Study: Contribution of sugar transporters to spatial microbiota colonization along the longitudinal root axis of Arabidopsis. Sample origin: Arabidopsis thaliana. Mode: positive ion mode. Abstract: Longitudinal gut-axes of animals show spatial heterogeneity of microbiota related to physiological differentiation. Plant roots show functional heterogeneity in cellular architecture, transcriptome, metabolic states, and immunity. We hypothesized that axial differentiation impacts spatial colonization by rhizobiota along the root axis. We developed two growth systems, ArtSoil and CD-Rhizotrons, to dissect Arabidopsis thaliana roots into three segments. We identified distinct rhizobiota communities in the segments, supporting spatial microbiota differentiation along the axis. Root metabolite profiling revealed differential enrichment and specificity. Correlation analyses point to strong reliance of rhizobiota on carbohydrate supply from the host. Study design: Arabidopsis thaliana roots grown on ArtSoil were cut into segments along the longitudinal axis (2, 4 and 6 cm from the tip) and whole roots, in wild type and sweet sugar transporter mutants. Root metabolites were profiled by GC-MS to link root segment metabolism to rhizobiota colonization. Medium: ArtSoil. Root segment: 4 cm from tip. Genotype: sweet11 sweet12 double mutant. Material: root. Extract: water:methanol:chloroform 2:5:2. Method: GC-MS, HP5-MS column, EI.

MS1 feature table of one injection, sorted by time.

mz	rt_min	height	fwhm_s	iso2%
337.1	14.91	4.3e3	2	17
173.0	14.91	4.0e3	2	-
102.1	14.91	3.8e3	2	-
300.1	14.91	3.7e3	3	-
309.1	14.91	3.6e3	2	11
83.0	14.91	3.6e3	2	-
202.1	14.91	3.5e3	2	-
244.1	14.91	3.4e3	2	-
246.1	14.91	3.4e3	2	-
116.0	14.91	3.4e3	2	-
245.1	14.91	3.3e3	2	-
344.1	14.91	3.0e3	2	26
232.1	14.91	2.9e3	2	-
216.1	14.91	2.8e3	2	-
269.1	14.91	2.5e3	2	-
365.2	14.91	2.4e3	2	-
188.1	14.91	2.3e3	2	-
262.1	14.91	2.2e3	2	-
275.1	14.91	2.2e3	2	-
332.1	14.91	2.2e3	2	-
347.1	14.91	2.1e3	2	-
259.0	14.91	2.0e3	2	-
342.1	14.91	2.0e3	2	-
331.1	14.91	1.9e3	2	-
114.0	14.91	1.9e3	2	-
228.0	14.91	1.6e3	2	-
87.0	14.91	1.6e3	3	-
178.0	14.91	1.5e3	2	-
306.1	14.91	5.2e3	2	-
273.1	14.91	3.2e3	2	-
302.1	14.91	2.8e3	2	-
247.1	14.91	2.7e3	2	-
279.1	14.91	2.4e3	2	-
142.0	14.91	1.7e3	2	-
374.1	14.91	1.7e3	2	-
109.9	14.94	1.5e3	3	-
280.1	14.95	1.6e3	2	-
245.1	14.97	1.9e3	2	-
299.3	14.97	1.3e4	2	7
244.0	15.01	2.3e3	2	-
205.1	15.02	4.8e3	3	-
319.1	15.02	4.7e3	2	-
160.0	15.08	1.6e3	2	-
333.1	15.09	3.6e3	3	-
334.1	15.09	1.6e3	3	-
332.1	15.10	7.6e3	2	-
217.1	15.11	1.1e4	2	-
218.1	15.11	6.6e3	2	-
103.0	15.11	5.6e3	2	-
204.1	15.11	4.9e3	2	-
129.0	15.11	4.7e3	2	-
189.0	15.11	2.6e3	3	-
219.0	15.11	2.6e3	3	-
319.1	15.11	2.0e3	2	-
243.0	15.11	1.9e3	2	-
291.1	15.11	2.3e3	2	-
451.2	15.11	1.5e3	2	-
191.0	15.12	9.5e3	3	-
203.0	15.12	1.7e3	3	-
135.0	15.12	1.5e3	4	-
163.0	15.12	1.8e3	3	-
285.0	15.13	2.6e3	2	-
132.0	15.13	1.7e3	3	-
549.0	15.13	1.6e3	2	-
265.0	15.13	1.0e4	2	-
131.0	15.13	9.0e3	3	-
133.0	15.13	8.9e3	3	-
205.0	15.13	8.5e3	3	-
459.0	15.13	7.6e3	2	-
145.1	15.13	5.6e3	2	-
369.1	15.13	5.5e3	2	-
400.0	15.13	5.2e3	2	-
117.0	15.13	5.0e3	4	-
326.0	15.13	4.9e3	2	-
477.0	15.13	4.2e3	2	17
249.0	15.13	4.2e3	2	-
339.0	15.13	4.0e3	2	-
193.0	15.13	3.5e3	3	-
489.1	15.13	3.4e3	2	-
487.1	15.13	3.3e3	2	-
206.0	15.13	2.8e3	3	-
383.0	15.13	2.7e3	2	-
386.9	15.13	2.2e3	2	23
192.0	15.13	2.1e3	3	-
488.1	15.13	1.9e3	2	-
371.0	15.13	1.5e3	2	-
325.0	15.13	1.3e4	2	-
399.0	15.13	1.2e4	2	-
475.0	15.13	1.1e4	2	-
463.0	15.13	5.8e3	2	15
533.0	15.13	5.1e3	2	-
279.1	15.13	4.9e3	2	-
384.9	15.13	4.5e3	2	-
250.9	15.13	4.3e3	2	-
413.0	15.13	3.8e3	1	-
323.0	15.13	3.0e3	2	-
87.0	15.13	2.5e3	3	-
370.1	15.13	2.5e3	1	-
535.0	15.13	2.4e3	2	18
252.9	15.13	2.0e3	3	-
340.0	15.13	1.9e3	2	-
519.0	15.13	1.8e3	2	-
235.0	15.13	1.7e3	2	-
517.0	15.14	1.7e3	2	-
310.9	15.14	1.5e3	2	-
217.1	15.17	1.0e4	2	-
361.2	15.17	3.9e3	2	17
243.0	15.17	1.5e3	3	-
218.1	15.17	2.8e3	2	-
88.0	15.23	3.5e3	2	-
101.0	15.23	2.8e3	2	-
71.0	15.28	1.9e3	2	-
191.9	15.28	2.4e3	2	-
110.0	15.28	2.2e3	2	-
246.1	15.29	2.3e3	2	-
333.1	15.32	1.8e3	3	-
292.1	15.32	1.9e3	2	-
319.1	15.32	1.9e3	3	-
361.1	15.33	2.4e3	2	16
305.1	15.33	2.1e3	3	-
231.0	15.33	1.7e3	2	-
243.0	15.33	1.5e3	2	-
129.0	15.34	4.0e3	2	-
189.0	15.34	3.8e3	2	-
103.0	15.34	3.5e3	3	-
203.1	15.34	1.6e3	2	-
113.0	15.34	1.9e3	2	-
291.0	15.39	1.9e3	2	-
217.1	15.43	4.0e3	3	-
193.0	15.43	1.5e3	3	-
129.0	15.44	2.6e3	3	-
161.0	15.44	2.2e3	2	-
203.1	15.44	1.9e3	2	-
218.0	15.44	1.9e3	3	-
237.1	15.44	6.4e3	2	11
175.1	15.44	2.8e3	2	-
333.1	15.44	2.8e3	2	23
348.2	15.44	2.5e3	2	25
263.1	15.44	1.8e3	2	-
382.1	15.44	1.6e3	2	-
277.1	15.44	1.6e3	2	-
279.1	15.44	1.5e3	2	-
219.0	15.44	1.5e3	2	-
423.2	15.44	1.8e3	2	-
119.0	15.44	1.5e3	3	-
201.1	15.48	2.1e3	5	-
447.1	15.48	1.6e3	2	-
135.0	15.50	9.1e3	2	7
480.1	15.50	2.6e3	2	-
311.1	15.50	1.6e3	2	-
197.0	15.50	5.6e3	2	-
479.1	15.50	4.9e3	2	-
329.0	15.50	2.1e3	2	-
417.1	15.50	1.9e3	2	29
481.1	15.50	1.8e3	2	-
204.1	15.51	5.1e3	2	-
117.0	15.53	1.2e4	2	-
116.0	15.53	6.8e3	2	-
161.0	15.53	3.2e3	2	-
101.0	15.53	2.4e3	3	-
286.2	15.54	1.1e4	2	7
160.1	15.54	2.5e3	2	-
190.0	15.55	1.8e3	2	-
305.1	15.55	1.3e4	2	-
333.1	15.55	1.1e4	2	17
103.0	15.55	7.7e3	3	-
189.0	15.55	5.2e3	2	-
307.1	15.55	5.0e3	2	11
277.1	15.55	4.2e3	2	-
433.2	15.55	3.8e3	2	-
191.0	15.55	3.6e3	3	-
229.1	15.55	2.7e3	2	-
331.1	15.55	2.7e3	2	-
157.0	15.55	2.6e3	2	-
435.2	15.55	2.5e3	2	19
143.0	15.55	2.4e3	2	-
291.1	15.55	1.7e3	2	-
359.1	15.56	4.1e3	2	-
345.1	15.56	1.7e3	2	-
278.1	15.56	1.5e3	2	-
270.2	15.58	3.4e3	2	-
297.1	15.58	2.6e3	2	-
295.1	15.58	8.1e3	2	-
281.0	15.58	7.1e3	2	-
369.1	15.58	4.2e3	2	25
296.0	15.58	2.9e3	2	-
355.0	15.59	2.5e3	2	-
341.0	15.59	1.8e3	2	-
135.1	15.63	9.5e3	2	24
96.1	15.63	7.1e3	2	-
126.0	15.63	6.3e3	2	-
91.0	15.63	5.3e3	2	-
110.1	15.63	3.5e3	2	-
100.0	15.63	3.2e3	2	-
102.0	15.63	2.3e3	2	-
231.1	15.63	2.2e3	2	-
169.0	15.63	1.9e3	2	-
85.1	15.63	1.4e4	2	-
173.1	15.63	1.2e4	1	-
188.1	15.63	1.2e4	2	-
112.1	15.63	1.2e4	2	-
70.1	15.63	1.2e4	2	-
215.1	15.63	1.1e4	2	-
283.2	15.63	1.1e4	2	-
213.1	15.63	1.0e4	2	-
199.1	15.63	9.8e3	2	-
93.0	15.63	9.5e3	2	-
241.1	15.63	9.4e3	2	-
157.0	15.63	8.8e3	1	-
121.1	15.63	8.3e3	2	-
174.1	15.63	7.9e3	1	9
101.0	15.63	7.9e3	2	-
327.2	15.63	7.8e3	2	-
115.1	15.63	7.7e3	2	-
154.1	15.63	7.0e3	2	-
255.1	15.63	6.8e3	2	-
107.1	15.63	6.7e3	2	-
82.0	15.63	6.6e3	2	-
230.1	15.63	6.5e3	2	-
68.1	15.63	6.4e3	2	-
125.1	15.63	6.3e3	2	-
86.0	15.63	5.6e3	2	-
123.1	15.63	5.6e3	2	-
311.2	15.63	5.2e3	2	-
182.1	15.63	4.8e3	2	-
153.1	15.63	4.8e3	2	-
216.1	15.63	4.4e3	1	-
209.1	15.63	4.2e3	2	-
113.0	15.63	4.1e3	2	-
189.0	15.63	3.8e3	2	-
155.0	15.63	3.7e3	2	-
88.0	15.63	3.3e3	2	-
90.0	15.63	3.0e3	2	-
168.1	15.63	2.9e3	2	-
167.0	15.63	2.9e3	2	-
238.2	15.63	2.8e3	1	-
141.0	15.63	2.6e3	2	-
196.1	15.63	2.6e3	2	-
181.1	15.63	2.2e3	2	-
94.1	15.63	2.1e3	2	-
158.1	15.63	2.1e3	2	-
142.1	15.63	2.1e3	2	-
163.0	15.63	2.1e3	2	-
210.2	15.63	2.0e3	2	-
239.2	15.63	1.9e3	2	-
219.1	15.63	1.9e3	2	-
124.0	15.63	1.8e3	2	-
177.0	15.63	1.7e3	1	-
183.0	15.63	1.6e3	2	-
114.0	15.63	1.5e3	2	-
195.1	15.64	8.1e3	2	-
87.0	15.64	5.0e3	2	-
139.1	15.64	4.0e3	2	-
140.1	15.64	3.9e3	2	-
297.2	15.64	2.9e3	1	-
80.0	15.64	2.6e3	3	-
282.1	15.70	5.1e3	2	-
238.1	15.70	2.2e3	1	-
169.0	15.70	1.7e3	2	-
334.1	15.70	1.7e3	2	-
333.1	15.70	3.8e3	2	-
205.0	15.70	2.6e3	4	-
292.1	15.71	3.1e3	2	-
319.1	15.71	2.5e3	2	26
305.1	15.71	3.6e3	2	-
201.1	15.73	2.4e3	2	-
264.0	15.73	4.2e3	1	-
234.0	15.74	6.1e3	2	12
204.1	15.74	4.4e3	3	-
206.0	15.74	3.0e3	1	-
335.1	15.75	1.7e3	2	13
219.1	15.75	1.6e3	2	-
128.0	15.87	1.5e3	3	-
155.0	15.88	1.5e3	2	-
221.0	15.88	3.2e3	2	-
156.0	15.88	2.9e3	2	-
354.1	15.89	1.9e3	2	-
333.1	15.93	1.8e3	2	-
189.0	15.93	4.5e3	3	-
100.0	15.93	3.6e3	3	-
359.1	15.94	1.7e3	3	-
101.0	15.94	1.5e3	3	-
259.1	15.94	8.7e3	2	11
243.1	16.00	7.5e3	2	11
186.0	16.00	1.7e3	2	-
146.0	16.00	1.6e3	10	-
159.0	16.00	1.0e4	2	6
129.0	16.00	4.1e3	2	-
227.0	16.00	2.1e3	2	-
217.0	16.02	2.9e3	6	-
187.0	16.02	1.2e4	2	16
170.9	16.02	2.6e3	3	-
155.0	16.03	2.0e3	2	-
299.1	16.03	1.7e3	2	-
218.1	16.05	7.8e3	2	13
308.1	16.05	3.3e3	2	-
146.0	16.05	1.9e3	5	-
110.0	16.10	1.7e3	2	-
320.0	16.11	2.7e3	2	-
204.0	16.12	1.7e3	3	-
85.0	16.13	3.7e3	2	-
96.9	16.13	2.1e3	4	-
327.1	16.16	1.6e3	2	-
230.0	16.24	2.2e3	2	-
190.1	16.24	1.9e3	2	-
133.0	16.24	1.2e4	3	-
320.1	16.24	1.1e4	2	8
129.0	16.24	1.0e4	2	-
103.0	16.24	9.3e3	2	-
433.2	16.24	9.0e3	2	-
441.1	16.24	2.2e3	2	-
72.0	16.24	2.1e3	2	-
456.2	16.24	2.1e3	1	-
432.2	16.25	1.1e4	2	-
367.2	16.25	9.0e3	2	-
291.1	16.25	6.8e3	2	-
393.1	16.25	5.9e3	2	20
434.2	16.25	4.4e3	2	16
293.1	16.25	3.9e3	2	-
189.0	16.25	2.9e3	3	-
143.0	16.25	2.8e3	2	-
292.0	16.25	2.8e3	2	-
177.0	16.25	2.6e3	2	-
243.0	16.25	2.6e3	2	-
130.0	16.25	2.2e3	3	-
161.0	16.25	2.1e3	3	-
157.0	16.25	1.6e3	2	-
104.0	16.25	1.5e3	2	-
507.2	16.25	4.3e3	2	27
203.0	16.25	1.9e3	3	-
135.0	16.25	1.8e3	3	-
119.0	16.25	1.7e3	3	-
419.1	16.25	2.6e3	2	-
206.0	16.26	3.5e3	3	-
205.1	16.26	1.0e4	3	-
117.0	16.26	4.1e3	3	-
134.0	16.26	2.7e3	4	-
386.9	16.26	2.2e3	2	-
285.0	16.26	2.1e3	2	-
132.0	16.26	1.9e3	4	-
162.9	16.26	1.8e3	3	-
474.0	16.26	1.6e3	2	-
461.0	16.26	1.1e4	2	-
296.1	16.26	9.3e3	2	-
535.0	16.26	8.9e3	2	-
339.0	16.26	7.3e3	2	-
279.1	16.26	7.1e3	2	-
249.0	16.26	4.7e3	2	-
459.0	16.26	4.6e3	2	-
385.0	16.26	4.5e3	2	-
251.0	16.26	4.1e3	2	-
323.0	16.26	2.8e3	2	-
87.0	16.26	2.7e3	2	-
477.0	16.26	2.3e3	2	-
519.9	16.26	2.2e3	2	-
382.9	16.26	2.2e3	2	-
235.0	16.26	1.5e3	2	-
249.9	16.26	1.5e3	1	-
325.0	16.27	1.4e4	2	-
505.1	16.27	1.2e4	2	-
399.0	16.27	1.1e4	2	-
402.0	16.27	1.0e4	2	-
369.1	16.27	8.2e3	2	-
489.1	16.27	6.9e3	2	-
577.2	16.27	6.9e3	2	-
145.0	16.27	6.2e3	2	-
402.9	16.27	6.0e3	2	17
475.0	16.27	5.9e3	2	-
297.1	16.27	5.9e3	2	13
463.0	16.27	4.0e3	2	18
370.1	16.27	3.6e3	2	-
519.0	16.27	3.4e3	2	-
533.0	16.27	3.4e3	2	-
579.1	16.27	3.1e3	2	27
537.0	16.27	3.1e3	2	16
340.0	16.27	2.8e3	2	-
473.1	16.27	2.7e3	2	-
413.0	16.27	2.6e3	2	-
491.1	16.27	2.4e3	2	-
371.1	16.27	2.2e3	2	16
252.9	16.27	2.0e3	3	-
487.0	16.27	1.9e3	2	-
353.0	16.27	1.8e3	1	-
579.2	16.27	2.9e3	2	-
491.0	16.27	2.2e3	2	-
549.1	16.27	1.9e3	2	-
563.1	16.27	1.5e3	1	-
232.1	16.27	2.1e3	2	-
131.0	16.29	1.1e4	4	-
132.0	16.36	2.9e3	2	-
129.0	16.36	2.8e3	2	-
117.0	16.36	6.0e3	2	-
327.2	16.36	4.8e3	2	15
145.0	16.36	2.0e3	2	-
361.1	16.41	2.3e3	2	19
103.0	16.43	3.6e3	3	-
319.1	16.44	7.7e3	2	16
205.1	16.44	4.4e3	2	-
217.0	16.44	3.8e3	4	-
97.0	16.44	2.8e3	2	-
